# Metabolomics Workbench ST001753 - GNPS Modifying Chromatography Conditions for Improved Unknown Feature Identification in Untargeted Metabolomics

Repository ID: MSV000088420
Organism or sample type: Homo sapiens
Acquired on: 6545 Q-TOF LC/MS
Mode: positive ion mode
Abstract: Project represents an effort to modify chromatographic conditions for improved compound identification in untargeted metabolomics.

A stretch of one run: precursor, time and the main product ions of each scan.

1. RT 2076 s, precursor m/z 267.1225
strong (>30%): 121.0582 69.0284 93.0638 57.0287 61.0236
medium (5-30%): 85.0233 45.0297 83.0427 43.0137 207.0956 150.0573 43.0500 154.9731 55.0493

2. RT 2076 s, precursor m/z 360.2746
strong (>30%): 85.0229
medium (5-30%): 145.0425 60.0761 283.1826 181.1511
weak (<5%): 144.0954 103.0324 163.1404 301.1924

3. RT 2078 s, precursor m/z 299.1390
strong (>30%): 299.1361 271.1417
medium (5-30%): 284.1122 212.1288 225.0998 254.1153 240.1219 239.1154
weak (<5%): 257.1254 211.1193 226.1110 198.1123 282.1079 256.1221

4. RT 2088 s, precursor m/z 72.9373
strong (>30%): 72.9372 55.9347
medium (5-30%): 45.0343 57.0574
weak (<5%): 43.0187 42.0336 44.9980 44.0501 56.0579 70.0668 55.0535 44.9803 45.0136

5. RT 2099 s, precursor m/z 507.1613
strong (>30%): 193.9195 113.9635 425.1068 345.1496
medium (5-30%): 234.9455 154.9891 426.1080
weak (<5%): 295.2820 346.1551 466.1331 192.9224 294.2773

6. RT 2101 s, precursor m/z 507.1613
strong (>30%): 193.9197 425.1070 113.9634 345.1500 234.9457
medium (5-30%): 154.9894 346.1540
weak (<5%): 426.1097 295.2779 72.9373

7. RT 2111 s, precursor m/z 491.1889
strong (>30%): 177.9473 409.1337 136.9207
medium (5-30%): 410.1347 255.2075 45.0343 231.0028
weak (<5%): 311.1714 254.2015 95.0810 369.2051 201.1473 156.0774 320.1467

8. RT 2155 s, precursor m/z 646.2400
strong (>30%): 646.2373 305.1486
medium (5-30%): 273.1201
weak (<5%): 306.1497 287.1364 342.0957 331.1292

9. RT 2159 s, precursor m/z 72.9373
strong (>30%): 72.9374 55.9348
medium (5-30%): 45.0340 43.0185
weak (<5%): 42.0339

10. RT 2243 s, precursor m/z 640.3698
strong (>30%): 640.3663
medium (5-30%): 464.3339
weak (<5%): 85.0267 465.3395 60.0798 81.0688 71.0117 121.0998 147.1157 135.1141 95.0827 625.8347 69.0695 141.0149

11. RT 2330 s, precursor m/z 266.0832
strong (>30%): 122.9888 179.0496
medium (5-30%): 110.9890 97.9688 153.0340 151.0193 70.9582 126.9826 125.0036 137.0038 82.9575 120.9735 96.9728 139.0190

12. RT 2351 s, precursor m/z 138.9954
strong (>30%): 110.9996
medium (5-30%): 75.0230 138.9949

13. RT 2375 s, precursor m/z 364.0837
strong (>30%): 281.0460 279.0664
medium (5-30%): 274.0650 219.0452 237.0566 235.0771 305.0454 179.0144 223.0043 261.0580 233.0606 277.0510
weak (<5%): 282.0502 280.0699

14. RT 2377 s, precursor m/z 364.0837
strong (>30%): 281.0463 279.0676
medium (5-30%): 274.0660 237.0567 219.0460 223.0043 277.0499 179.0143 261.0574 233.0627
weak (<5%): 282.0482 305.0450 235.0772 280.0694

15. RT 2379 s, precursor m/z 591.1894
strong (>30%): 485.1972 573.1761 529.1860 279.0670
medium (5-30%): 323.0555 487.1740 574.1779 531.1628 486.1987 591.1910 530.1904 511.1766 277.0514 281.0451

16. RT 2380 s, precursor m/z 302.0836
strong (>30%): 215.0510
medium (5-30%): 213.0349 173.0045 175.0194
weak (<5%): 117.0691 161.1318 217.0688

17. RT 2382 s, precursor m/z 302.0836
strong (>30%): 215.0508
medium (5-30%): 213.0350 173.0041 175.0198
weak (<5%): 117.0699 216.0543 174.0114 217.0682 161.1317

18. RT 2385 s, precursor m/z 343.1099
strong (>30%): 215.0507
medium (5-30%): 213.0346 217.0670 261.0565 137.9633
weak (<5%): 216.0544 258.0916 93.9740

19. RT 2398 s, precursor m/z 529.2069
strong (>30%): 529.2033
medium (5-30%): 353.1711
weak (<5%): 307.1649 354.1744 483.1963 485.2121 199.0223 308.1682

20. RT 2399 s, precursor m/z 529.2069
strong (>30%): 529.2036
medium (5-30%): 353.1710
weak (<5%): 307.1674 354.1758 309.1838 483.1962 485.2134 199.0176

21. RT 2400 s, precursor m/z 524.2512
strong (>30%): 348.2576 285.1834 331.1890
medium (5-30%): 347.2540 461.2164 267.1724 286.1854 330.2461 332.1931 303.1937
weak (<5%): 217.0310 349.2599 329.2435 462.2187

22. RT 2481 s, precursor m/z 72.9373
strong (>30%): 72.9373 55.9347
medium (5-30%): 45.0339
weak (<5%): 57.0320 43.0367

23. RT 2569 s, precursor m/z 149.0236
strong (>30%): 65.0528 93.0491 121.0449

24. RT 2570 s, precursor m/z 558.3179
strong (>30%): 104.1230 499.2562
medium (5-30%): 86.1115 500.2587
weak (<5%): 375.2652 146.9985

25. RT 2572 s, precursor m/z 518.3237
strong (>30%): 104.1194 184.0866
medium (5-30%): 500.3240 86.1087
weak (<5%): 125.0125 258.1235 60.0916 185.0892

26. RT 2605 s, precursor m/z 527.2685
strong (>30%): 464.2339 288.2026 287.2002
medium (5-30%): 206.1254 351.2769 465.2417 483.3476 184.0755 159.0270 246.1539 463.2293 446.2269 205.1198
weak (<5%): 333.1958

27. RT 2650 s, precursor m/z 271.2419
strong (>30%): 271.2440 109.1036 95.0884 81.0726 215.1818 201.1654 121.1039 175.1515 161.1348 107.0883 119.0882 149.1342 93.0724
medium (5-30%): 69.0728

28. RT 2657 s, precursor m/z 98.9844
strong (>30%): 80.9738
medium (5-30%): 98.9842 62.9630

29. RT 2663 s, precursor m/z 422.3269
strong (>30%): 422.3272 85.0301
medium (5-30%): 60.0826 81.0714 109.1028 95.0872 67.0559 123.1180
weak (<5%): 144.1040 363.2538 137.1340 69.0714 307.1924 83.0872

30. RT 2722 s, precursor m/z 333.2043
strong (>30%): 333.2025
medium (5-30%): 91.0541 135.1162 109.1006 95.0858 283.1065 69.0697 79.0538 55.0540 315.1393 123.0784 301.2125 57.0700 101.0577

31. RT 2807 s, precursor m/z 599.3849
strong (>30%): 599.3823
weak (<5%): 412.3119 97.1005 470.3216 583.2550 581.2325 295.1036 184.0711 582.2418 89.0606 476.1841 212.1086 423.3042 205.1166

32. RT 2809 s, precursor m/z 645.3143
strong (>30%): 645.3228 469.2908
medium (5-30%): 581.2372 494.2267 613.2645 295.1060
weak (<5%): 451.2792 470.2950 462.2022 582.2401 511.3014 315.1319 614.2672 492.2130

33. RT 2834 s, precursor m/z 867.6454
strong (>30%): 400.3413 867.6367
medium (5-30%): 490.2878 104.1064
weak (<5%): 827.3752 746.8194 401.3450 468.3073 512.2729 842.6677 671.3334 469.3055

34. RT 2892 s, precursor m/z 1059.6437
strong (>30%): 1059.6392
medium (5-30%): 518.3212 542.3226 104.1070
weak (<5%): 184.0694 981.9439 1009.0472 806.2931 1000.7441 985.9465 540.3094 512.3394 1002.4608 264.0247

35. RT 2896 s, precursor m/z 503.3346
strong (>30%): 445.2300 289.1760 503.3329 146.9807 299.2560
medium (5-30%): 86.0961 237.1462 122.0265
weak (<5%): 290.1809 241.0316 444.2464 485.3175 384.2544 245.2230

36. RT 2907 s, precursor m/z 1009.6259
strong (>30%): 1009.6225 516.3048
medium (5-30%): 104.1068
weak (<5%): 457.2313 517.3085 86.0963 597.4203 508.3367

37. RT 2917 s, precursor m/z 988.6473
strong (>30%): 988.6426
medium (5-30%): 495.3257 494.3233
weak (<5%): 184.0721 104.1066 597.4222 516.3036 598.4266 477.3129 508.3408 476.3108

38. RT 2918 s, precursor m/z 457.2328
strong (>30%): 457.2317
medium (5-30%): 146.9813 311.2571
weak (<5%): 413.2035 217.1190 386.2693 146.9456 179.1076 176.9920 111.0791 219.0996 312.2153 83.0855 57.0321

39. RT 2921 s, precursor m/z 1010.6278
strong (>30%): 1010.6230 516.3044
medium (5-30%): 517.3102 104.1062 993.9502 959.1680 925.4206 1006.2174 849.7061 533.3951 86.0954 311.2501 996.4410 1005.1437

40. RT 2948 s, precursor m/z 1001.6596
strong (>30%): 1001.6576
medium (5-30%): 482.3238 520.3392 184.0726
weak (<5%): 104.1073 623.4387 521.3417 483.3259 464.3122

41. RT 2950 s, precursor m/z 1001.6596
strong (>30%): 1001.6571
medium (5-30%): 482.3232 520.3392 184.0727
weak (<5%): 104.1068 623.4379 483.3271 521.3411 464.3114

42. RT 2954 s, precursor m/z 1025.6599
strong (>30%): 1025.6560
medium (5-30%): 482.3229 184.0726 544.3378
weak (<5%): 104.1068 524.2728 545.3414 647.4381 464.3113 483.3280

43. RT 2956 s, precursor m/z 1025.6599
strong (>30%): 1025.6556
medium (5-30%): 524.2746 544.3380 184.0725 482.3227
weak (<5%): 104.1068 525.2762 647.4402 464.3124 483.3239 545.3479 481.2273

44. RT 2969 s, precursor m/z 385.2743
strong (>30%): 67.0545 93.0698 79.0544 81.0700 91.0544 95.0855 385.2752 119.0850 105.0698 107.0851 57.0335 131.0848
medium (5-30%): 117.0693 121.1006

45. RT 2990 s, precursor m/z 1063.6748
strong (>30%): 1063.6716
medium (5-30%): 544.3381 520.3380 104.1072
weak (<5%): 184.0728 623.4382 647.4379 545.3402 521.3425 86.0966

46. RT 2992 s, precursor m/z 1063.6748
strong (>30%): 1063.6735
medium (5-30%): 520.3394 544.3397 104.1069
weak (<5%): 184.0726 623.4374 647.4380 545.3412 521.3411

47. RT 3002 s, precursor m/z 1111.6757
strong (>30%): 1111.6714
medium (5-30%): 568.3385 544.3382 104.1069
weak (<5%): 184.0726 671.4382 647.4387 545.3420 526.3254 569.3423 550.3284 86.0967

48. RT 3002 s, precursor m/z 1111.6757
strong (>30%): 1111.6708
medium (5-30%): 568.3381 544.3386 104.1070
weak (<5%): 184.0723 671.4381 647.4334 526.3262 545.3398 569.3402 550.3286 86.0961

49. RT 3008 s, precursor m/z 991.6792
strong (>30%): 991.6749
medium (5-30%): 496.3401 184.0732
weak (<5%): 497.3425 478.3286 86.0965

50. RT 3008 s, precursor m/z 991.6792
strong (>30%): 991.6749
medium (5-30%): 496.3401 184.0732
weak (<5%): 497.3426 478.3283 86.0966 510.3547

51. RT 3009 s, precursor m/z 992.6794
strong (>30%): 992.6762
medium (5-30%): 184.0730 496.3393 497.3426
weak (<5%): 185.0760

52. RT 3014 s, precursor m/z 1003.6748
strong (>30%): 1003.6718
medium (5-30%): 496.3381 184.0729 508.3378
weak (<5%): 104.1068 599.4366 497.3402 518.3196 490.3299 478.3298 519.3223 86.0957 509.3392

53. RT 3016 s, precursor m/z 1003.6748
strong (>30%): 1003.6707
medium (5-30%): 508.3382 496.3390 184.0727
weak (<5%): 104.1070 519.3228 599.4333 497.3404 518.3187 509.3424 86.0962

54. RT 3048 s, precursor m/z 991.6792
strong (>30%): 991.6753
medium (5-30%): 496.3400
weak (<5%): 104.1072 184.0728 599.4386 497.3423 478.3280

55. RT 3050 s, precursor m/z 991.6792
strong (>30%): 991.6729
medium (5-30%): 496.3392
weak (<5%): 104.1072 184.0726 599.4380 497.3416 478.3278

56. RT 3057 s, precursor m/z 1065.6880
strong (>30%): 1065.6874
medium (5-30%): 570.3545 496.3396 104.1075
weak (<5%): 184.0731 571.3541 673.4567 599.4371 510.3558 552.3410 86.0962

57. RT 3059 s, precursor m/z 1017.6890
strong (>30%): 1017.6872
medium (5-30%): 496.3390 522.3543 184.0723 104.1066
weak (<5%): 991.6665 478.3295 625.4565 497.3405 521.3353 60.0806

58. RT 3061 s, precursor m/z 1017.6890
strong (>30%): 1017.6868
medium (5-30%): 496.3378 522.3547 184.0728
weak (<5%): 104.1072 625.4521 991.6709 497.3444 478.3293 86.0958

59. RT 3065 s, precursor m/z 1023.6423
strong (>30%): 496.3390 544.3366
medium (5-30%): 1023.6494 104.1069 497.3396 522.3529
weak (<5%): 184.0724 146.9812 545.3350

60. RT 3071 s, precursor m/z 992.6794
strong (>30%): 992.6745
medium (5-30%): 496.3377 497.3416
weak (<5%): 104.1067 184.0725 600.4404 478.3262 599.4387 479.3280 86.0967 60.0813 105.1108 498.3405

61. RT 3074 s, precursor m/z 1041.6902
strong (>30%): 1041.6876
medium (5-30%): 496.3388 546.3546
weak (<5%): 104.1073 184.0728 599.4379 649.4525 547.3578 478.3284 528.3443 86.0964

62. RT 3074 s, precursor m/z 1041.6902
strong (>30%): 1041.6874
medium (5-30%): 496.3387 546.3546 104.1071
weak (<5%): 184.0725 649.4540 547.3569 599.4374 478.3264 497.3414 528.3426

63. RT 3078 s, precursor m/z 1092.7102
strong (>30%): 1092.7061
medium (5-30%): 546.3543 547.3575 104.1070
weak (<5%): 184.0718 650.4594 529.3466 528.3423 649.4564 105.1110

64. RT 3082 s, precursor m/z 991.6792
strong (>30%): 991.6695
medium (5-30%): 496.3383 104.1067
weak (<5%): 184.0717 599.4397 497.3430 510.3536 478.3292 518.3162 569.3391 60.0808

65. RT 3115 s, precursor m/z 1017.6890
strong (>30%): 1017.6871
medium (5-30%): 522.3546 496.3386 104.1069
weak (<5%): 184.0729 599.4354 625.4572 478.3284 504.3473 523.3550 86.0962

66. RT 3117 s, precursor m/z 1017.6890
strong (>30%): 1017.6871
medium (5-30%): 522.3546 496.3392 104.1066
weak (<5%): 184.0725 478.3255 523.3582 625.4528 599.4415 497.3408 510.3590

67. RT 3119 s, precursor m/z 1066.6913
strong (>30%): 1066.6871
medium (5-30%): 544.3358 104.1070 545.3395
weak (<5%): 485.2636 486.2668 105.1109 86.0962 546.3420 184.0737 532.3338 522.3534

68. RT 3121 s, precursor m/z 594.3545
strong (>30%): 535.2783 594.3557 146.9813 184.0731
medium (5-30%): 104.1057 86.0958 389.3034 411.2863 536.2809
weak (<5%): 67.0553 453.3228 234.0533 231.0824

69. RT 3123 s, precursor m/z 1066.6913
strong (>30%): 1066.6863
medium (5-30%): 544.3353 104.1070 545.3381
weak (<5%): 105.1108 532.3321 485.2624 522.3524 533.3302 625.4479 486.2664 546.3463 523.3573 567.3946

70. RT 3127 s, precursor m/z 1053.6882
strong (>30%): 1053.6835
medium (5-30%): 544.3342 104.1071 532.3360 545.3397
weak (<5%): 485.2637 473.2600 533.3343 518.3192 524.3644 86.0977 546.3381 510.3514 361.2682

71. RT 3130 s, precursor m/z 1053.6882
strong (>30%): 1053.6835 544.3363
medium (5-30%): 104.1068 532.3344 545.3392
weak (<5%): 485.2595 546.3463 533.3398 522.3486 473.2571 105.1096 86.0958 1051.6459 932.5901

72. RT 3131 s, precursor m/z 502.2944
strong (>30%): 459.2466 502.2896
medium (5-30%): 441.2369 443.2539 339.2873
weak (<5%): 361.2726 195.0041 460.2540 104.1063 164.0069 442.2351

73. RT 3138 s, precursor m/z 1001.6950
strong (>30%): 1001.6927
medium (5-30%): 522.3542 480.3433
weak (<5%): 104.1069 184.0720 625.4522 523.3575 583.4427 86.0965 481.3454 504.3435

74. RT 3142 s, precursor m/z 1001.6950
strong (>30%): 1001.6924
medium (5-30%): 522.3541 480.3434 104.1073
weak (<5%): 184.0724 523.3565 583.4424 625.4526 481.3465 544.3380

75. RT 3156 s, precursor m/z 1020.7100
strong (>30%): 1020.7079
medium (5-30%): 511.3572 510.3540 104.1068
weak (<5%): 184.0725 614.4586 613.4543 493.3488 105.1103

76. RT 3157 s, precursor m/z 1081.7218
strong (>30%): 1081.7168
medium (5-30%): 572.3690 510.3551 104.1068
weak (<5%): 184.0733 613.4564 532.3316 573.3732 675.4708 554.3550 60.0789 258.1085 166.0599 511.3624

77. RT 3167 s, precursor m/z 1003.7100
strong (>30%): 1003.7032
medium (5-30%): 482.3565 104.1070 522.3539 518.3207 504.3418 519.3200
weak (<5%): 532.3262 835.9905 990.0245 539.2984 483.3640 585.4619 456.3177

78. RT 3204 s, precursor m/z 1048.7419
strong (>30%): 1048.7361 530.3566
medium (5-30%): 184.0724 525.3725 524.3693
weak (<5%): 531.3604 104.1070 185.0761 546.3505 86.0963 547.3514

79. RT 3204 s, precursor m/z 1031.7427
strong (>30%): 1031.7390
medium (5-30%): 508.3745 524.3692 184.0726 104.1066
weak (<5%): 509.3792 627.4679 546.3517 530.3555 547.3522

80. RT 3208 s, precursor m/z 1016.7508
strong (>30%): 530.3561
medium (5-30%): 1016.7440 104.1068 531.3588 546.3509 508.3741
weak (<5%): 509.3785 547.3533 471.2838

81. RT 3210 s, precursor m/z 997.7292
strong (>30%): 530.3562 531.3600
medium (5-30%): 546.3516 547.3555 532.3610
weak (<5%): 528.3410 982.9038 531.2589 529.3365 105.1064 989.5625 516.3118

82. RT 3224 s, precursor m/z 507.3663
strong (>30%): 507.3645 104.1068 227.1241
medium (5-30%): 337.2336
weak (<5%): 184.0725 86.0961 60.0812

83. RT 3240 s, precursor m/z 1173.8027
strong (>30%): 1173.8011
medium (5-30%): 650.4380 184.0726 524.3672
weak (<5%): 104.1064 60.0819 753.5359 651.4485 185.0780

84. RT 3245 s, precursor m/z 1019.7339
strong (>30%): 1019.7337
medium (5-30%): 496.3737 524.3711 104.1069
weak (<5%): 184.0709 599.4722 627.4656 525.3752 497.3816 506.3628 86.0972 903.1348 546.3525 547.3568

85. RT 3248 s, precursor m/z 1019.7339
strong (>30%): 1019.7325
medium (5-30%): 524.3710 496.3729 104.1065
weak (<5%): 546.3461 184.0701 525.3682 166.0594 599.4479 525.4031 547.3567 627.4641 258.1090 519.3520

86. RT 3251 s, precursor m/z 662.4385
strong (>30%): 184.0725
medium (5-30%): 603.3260 479.3329
weak (<5%): 630.3718 571.2954 86.0958

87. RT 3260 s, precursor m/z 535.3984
strong (>30%): 339.2499 535.3958
medium (5-30%): 104.1069 105.1104
weak (<5%): 340.2518 219.1347 184.0730

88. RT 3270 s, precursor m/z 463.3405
strong (>30%): 183.0983
medium (5-30%): 463.3385 303.2281
weak (<5%): 211.1297 184.1001 181.0824

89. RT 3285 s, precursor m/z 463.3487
strong (>30%): 183.0983
medium (5-30%): 303.2277 211.1293
weak (<5%): 295.2239 275.1974 184.1017 445.3654

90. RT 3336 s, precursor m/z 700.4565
strong (>30%): 184.0727 700.4532
weak (<5%): 86.0973 641.3730

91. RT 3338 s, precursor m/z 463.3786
strong (>30%): 463.3737 177.0900
medium (5-30%): 445.3661 427.3570 139.0747 57.0704 403.3551 83.0858 71.0858 69.0700 417.3723 167.0695 399.3594
weak (<5%): 81.0701
